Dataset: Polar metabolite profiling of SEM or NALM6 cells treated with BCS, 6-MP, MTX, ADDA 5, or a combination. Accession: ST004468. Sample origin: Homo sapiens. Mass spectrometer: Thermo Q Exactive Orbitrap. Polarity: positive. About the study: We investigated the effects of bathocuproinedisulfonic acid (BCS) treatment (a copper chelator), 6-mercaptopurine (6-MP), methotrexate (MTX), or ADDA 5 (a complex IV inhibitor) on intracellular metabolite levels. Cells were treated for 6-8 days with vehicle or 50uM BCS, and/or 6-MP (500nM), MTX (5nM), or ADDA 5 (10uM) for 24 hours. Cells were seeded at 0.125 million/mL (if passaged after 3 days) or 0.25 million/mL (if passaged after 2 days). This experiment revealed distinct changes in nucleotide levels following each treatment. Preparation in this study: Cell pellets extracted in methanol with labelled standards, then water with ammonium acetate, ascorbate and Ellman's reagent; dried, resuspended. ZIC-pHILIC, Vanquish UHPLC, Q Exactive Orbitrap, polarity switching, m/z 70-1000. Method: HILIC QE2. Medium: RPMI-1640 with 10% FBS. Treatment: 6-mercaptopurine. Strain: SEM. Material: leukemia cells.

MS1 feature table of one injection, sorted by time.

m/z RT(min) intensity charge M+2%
171.113 5.93 8.1e5 - -
215.066 5.93 7.8e5 - -
201.087 5.93 7.7e5 - -
420.331 5.93 6.9e5 - -
269.076 5.93 5.3e5 - -
275.087 5.93 5.0e5 - -
276.071 5.93 4.9e5 - -
332.097 5.93 4.9e5 - -
146.980 5.93 4.8e5 - -
207.076 5.93 4.2e5 - -
385.087 5.93 3.9e5 - -
387.103 5.93 3.7e5 - -
278.087 5.93 3.7e5 - -
286.092 5.93 3.6e5 - -
248.076 5.93 3.1e5 - -
246.061 5.93 3.0e5 - -
172.060 5.93 2.9e5 - -
528.074 5.93 2.8e5 - -
786.599 5.93 2.8e5 - -
140.034 5.93 2.8e5 - -
526.022 5.93 2.7e5 - -
241.082 5.93 2.6e5 - -
229.082 5.93 2.6e5 - -
187.071 5.93 2.5e5 - -
341.098 5.93 2.5e5 - -
460.203 5.93 2.4e5 - -
253.104 5.93 2.4e5 - -
413.082 5.93 2.4e5 - -
335.105 5.93 2.3e5 - -
315.118 5.93 2.2e5 - -
306.081 5.93 2.2e5 - -
286.055 5.93 2.2e5 - -
663.452 5.93 2.1e5 - -
340.113 5.93 1.9e5 - -
264.107 5.93 1.8e5 - -
454.054 5.93 1.6e5 - -
136.112 5.93 1.6e5 - -
814.932 5.96 1.7e6 1 24
364.989 5.96 1.7e6 1 -
250.092 5.96 1.5e6 - -
337.031 5.96 1.3e6 1 8
204.087 5.96 1.0e6 - -
351.010 5.96 9.5e5 - -
262.092 5.96 9.3e5 - -
138.116 5.96 9.1e5 - -
226.180 5.96 7.9e5 - -
283.038 5.96 7.7e5 - -
269.099 5.96 7.6e5 - -
561.074 5.96 7.4e5 1 -
319.020 5.96 7.3e5 - -
228.196 5.96 6.5e5 - -
760.583 5.96 6.1e5 1 -
243.097 5.96 5.6e5 - -
174.076 5.96 5.4e5 - -
399.103 5.96 5.3e5 - -
276.195 5.96 5.0e5 - -
788.614 5.96 4.9e5 1 -
162.076 5.96 4.7e5 - -
296.131 5.96 4.3e5 - -
202.071 5.96 4.2e5 - -
361.123 5.96 4.1e5 - -
385.069 5.96 4.1e5 - -
445.108 5.96 3.9e5 - -
359.108 5.96 3.7e5 - -
156.066 5.96 3.6e5 - -
124.063 5.96 3.6e5 - -
142.050 5.96 3.4e5 - -
285.108 5.96 3.4e5 - -
304.066 5.96 3.2e5 - -
220.082 5.96 3.2e5 - -
346.979 5.96 3.0e5 - -
343.113 5.96 2.9e5 - -
331.113 5.96 2.8e5 - -
305.097 5.96 2.7e5 - -
289.055 5.96 2.4e5 - -
214.090 5.96 2.2e5 - -
260.076 5.96 2.2e5 - -
259.092 5.96 2.2e5 - -
434.935 5.96 2.1e5 - -
285.094 5.96 2.1e5 - -
247.093 5.96 2.1e5 - -
352.018 5.96 2.0e5 - -
140.016 5.96 1.9e5 - -
491.983 5.96 1.8e5 - -
126.055 5.96 1.8e5 - -
399.250 5.96 1.7e5 - -
182.045 5.96 1.6e5 - -
591.084 5.98 3.9e5 - -
239.139 5.98 3.8e5 - -
244.190 5.98 2.8e5 - -
335.015 5.98 2.4e5 - -
73.076 6.03 1.4e6 - -
131.082 6.03 1.2e6 - -
100.112 6.03 7.3e5 - -
104.071 6.03 6.0e5 - -
170.092 6.03 5.5e5 - -
72.044 6.03 3.6e5 - -
205.108 6.03 1.7e5 - -
253.082 6.05 9.3e5 - -
173.056 6.05 3.7e5 - -
